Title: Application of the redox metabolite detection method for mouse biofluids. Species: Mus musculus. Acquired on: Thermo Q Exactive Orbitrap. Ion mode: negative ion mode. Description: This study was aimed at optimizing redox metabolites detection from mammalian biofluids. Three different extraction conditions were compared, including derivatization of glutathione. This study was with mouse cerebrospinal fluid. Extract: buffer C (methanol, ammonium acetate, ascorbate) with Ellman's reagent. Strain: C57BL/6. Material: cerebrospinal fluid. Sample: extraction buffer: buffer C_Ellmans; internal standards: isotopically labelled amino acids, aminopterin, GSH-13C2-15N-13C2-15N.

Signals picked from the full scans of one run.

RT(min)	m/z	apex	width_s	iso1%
3.21	302.001	1.2e5	11	-
3.21	165.995	1.2e5	13	-
3.21	241.001	1.1e5	9	-
3.21	73.031	1.1e5	21	-
3.21	411.006	1.1e5	4	-
3.23	110.992	2.6e6	9	-
3.23	122.993	2.5e6	10	-
3.23	142.966	8.5e5	9	-
3.23	154.987	8.3e5	6	-
3.23	111.011	3.3e5	34	-
3.23	166.058	1.9e5	19	-
3.23	147.032	1.7e5	34	-
3.23	80.966	1.6e5	78	-
3.23	110.026	1.6e5	73	-
3.23	117.058	1.5e5	18	-
3.23	96.979	1.1e5	6	-
3.26	94.982	2.8e6	15	-
3.26	124.996	1.9e6	7	-
3.26	151.967	8.9e5	16	-
3.26	157.127	7.2e5	38	-
3.26	276.986	5.9e5	17	15
3.26	138.988	5.6e5	10	-
3.26	461.917	5.1e5	18	-
3.26	185.964	5.1e5	7	-
3.26	365.962	4.3e5	10	-
3.26	321.973	3.3e5	18	-
3.26	368.982	3.1e5	12	-
3.26	462.909	1.8e5	22	-
3.26	398.009	1.5e5	12	-
3.26	212.978	1.4e5	10	-
3.26	261.153	1.2e5	42	-
3.26	242.009	1.1e5	10	-
3.26	168.995	1.1e5	15	-
3.28	367.988	3.7e5	9	-
3.28	150.989	1.8e6	7	9
3.28	156.962	1.3e6	7	-
3.28	82.998	7.4e5	6	-
3.28	128.966	5.0e5	7	-
3.28	114.970	4.5e5	7	-
3.28	216.938	4.1e5	25	-
3.28	123.989	4.0e5	9	-
3.28	178.982	3.2e5	4	-
3.28	179.011	2.0e5	9	-
3.28	92.016	1.8e5	9	-
3.28	148.025	1.5e5	61	-
3.28	246.994	1.4e5	15	-
3.28	365.945	1.2e5	8	-
3.28	898.868	1.2e5	6	-
3.28	149.993	1.1e5	40	-
3.28	886.879	1.1e5	13	-
3.31	167.992	1.3e6	9	-
3.31	136.007	1.2e6	9	-
3.31	161.993	8.5e5	18	-
3.31	275.994	8.0e5	23	-
3.31	426.915	7.4e5	6	-
3.31	260.929	6.3e5	17	-
3.31	156.969	4.1e5	10	-
3.31	878.885	1.4e5	9	-
3.31	230.999	1.1e5	13	-
3.31	204.981	1.1e5	9	-
3.33	426.855	2.6e5	4	-
3.33	427.032	1.8e5	4	-
3.33	135.989	1.3e6	4	9
3.33	412.963	9.0e5	12	-
3.33	253.221	5.5e5	168	-
3.33	139.967	3.6e5	9	-
3.33	153.992	3.5e5	7	-
3.33	101.026	1.1e5	13	-
3.36	150.991	1.7e6	36	-
3.36	184.983	6.6e5	9	-
3.36	410.960	5.7e5	6	-
3.36	876.892	5.5e5	13	37
3.36	274.985	4.5e5	6	-
3.36	177.095	2.8e5	112	-
3.36	428.976	2.7e5	6	-
3.36	338.958	2.2e5	6	-
3.36	168.084	1.9e5	154	-
3.36	144.963	1.8e5	7	-
3.36	365.952	1.8e5	6	-
3.36	222.997	1.7e5	4	-
3.36	258.984	1.5e5	6	-
3.36	127.970	1.5e5	10	-
3.36	255.234	1.4e5	9	-
3.36	289.954	1.3e5	7	-
3.36	264.169	1.3e5	7	-
3.36	458.875	1.3e5	4	-
3.36	274.962	1.1e5	3	-
3.38	426.989	2.6e6	7	-
3.38	152.985	2.6e6	6	-
3.38	184.976	2.3e6	6	-
3.38	153.000	1.9e6	6	-
3.38	123.011	1.5e6	10	-
3.38	147.024	1.2e6	6	-
3.38	426.900	1.2e6	6	-
3.38	229.960	1.1e6	3	-
3.38	154.959	9.8e5	6	-
3.38	167.998	7.7e5	18	-
3.38	149.005	6.7e5	9	-
3.38	199.173	6.0e5	159	-
3.38	122.989	4.4e5	15	-
3.38	427.987	4.3e5	6	-
3.38	428.915	4.3e5	6	-
3.38	141.959	3.9e5	15	-
3.38	366.016	2.7e5	4	-
3.38	458.887	2.1e5	3	-
3.38	292.954	2.0e5	3	-
3.38	275.003	1.6e5	3	-
3.38	404.940	1.6e5	10	-
3.38	96.980	1.4e5	9	-
3.38	375.950	1.1e5	4	-
3.38	267.240	1.1e5	6	-
3.40	426.997	7.4e5	10	-
3.41	412.968	7.1e5	9	-
3.41	152.003	5.4e5	16	-
3.41	136.997	5.1e5	31	-
3.41	169.019	2.8e5	6	-
3.41	856.908	2.6e5	10	-
3.41	126.993	2.4e5	10	-
3.41	322.988	2.3e5	28	-
3.41	382.984	1.7e5	7	-
3.43	448.930	4.3e5	21	-
3.43	394.991	2.6e6	6	-
3.43	152.989	2.5e6	9	-
3.43	149.001	2.5e6	4	-
3.43	123.012	1.6e6	7	-
3.43	228.964	1.6e6	4	-
3.43	150.002	1.5e6	22	-
3.43	293.976	1.2e6	16	11
3.43	135.975	9.9e5	13	-
3.43	121.005	9.3e5	6	-
3.43	156.970	7.4e5	9	-
3.43	340.963	7.1e5	16	15
3.43	430.953	3.6e5	7	-
3.43	168.970	3.4e5	28	-
3.43	149.008	3.4e5	6	-
3.43	106.739	2.9e5	15	-
3.43	76.971	2.8e5	76	-
3.43	188.958	2.8e5	6	-
3.43	257.959	2.2e5	3	-
3.43	412.979	1.6e5	4	-
3.43	308.968	1.5e5	12	-
3.43	326.198	1.3e5	4	-
3.46	138.023	1.7e6	15	-
3.46	152.976	9.5e5	12	-
3.46	143.111	8.2e5	28	-
3.46	89.026	3.4e5	85	-
3.46	167.963	2.6e5	15	-
3.46	99.011	1.5e5	27	-
3.46	408.992	1.1e5	4	-
3.48	128.967	1.2e6	28	-
3.48	261.965	1.0e6	23	11
3.48	430.939	9.6e5	12	-
3.48	92.017	6.2e5	18	-
3.48	335.956	3.9e5	7	-
3.48	384.953	3.7e5	13	-
3.48	284.274	1.5e5	6	-
3.48	520.978	1.5e5	10	-
3.50	426.925	2.7e6	4	-
3.50	260.005	3.4e5	7	-
3.51	152.999	2.5e6	7	-
3.51	382.958	2.3e6	18	-
3.51	426.989	2.3e6	6	16
3.51	142.967	2.2e6	28	-
3.51	229.966	1.9e6	6	13
3.51	153.002	1.8e6	6	-
3.51	426.907	1.5e6	5	15
3.51	294.968	1.3e6	16	-
3.51	170.962	1.2e6	21	-
3.51	258.029	1.1e6	6	-
3.51	91.024	9.0e5	15	-
3.51	426.891	7.7e5	4	-
3.51	426.878	7.6e5	5	-
3.51	395.050	7.3e5	4	-
3.51	395.065	7.2e5	6	-
3.51	427.014	6.6e5	4	-
3.51	150.006	4.0e5	10	-
3.51	260.010	4.0e5	8	-
3.51	200.961	3.8e5	18	-
3.51	260.016	2.6e5	4	-
3.51	83.994	2.5e5	15	-
3.51	293.961	2.4e5	15	-
3.51	105.979	2.1e5	13	-
3.51	231.002	2.0e5	6	-
3.51	233.161	2.0e5	10	-
3.51	428.003	1.9e5	13	-
3.51	594.995	1.8e5	7	-
3.53	822.934	2.3e6	15	-
3.53	136.007	1.9e6	25	-
3.53	291.964	1.6e6	24	-
3.53	257.949	1.1e6	4	-
3.53	114.971	9.2e5	25	-
3.53	394.902	6.9e5	4	-
3.53	844.918	5.8e5	9	-
3.53	212.970	5.8e5	16	-
3.53	366.980	3.4e5	6	-
3.53	87.047	2.6e5	15	-
3.53	191.025	2.5e5	19	-
3.53	431.943	2.5e5	7	-
3.53	493.462	2.4e5	8	-
3.53	490.894	2.3e5	4	-
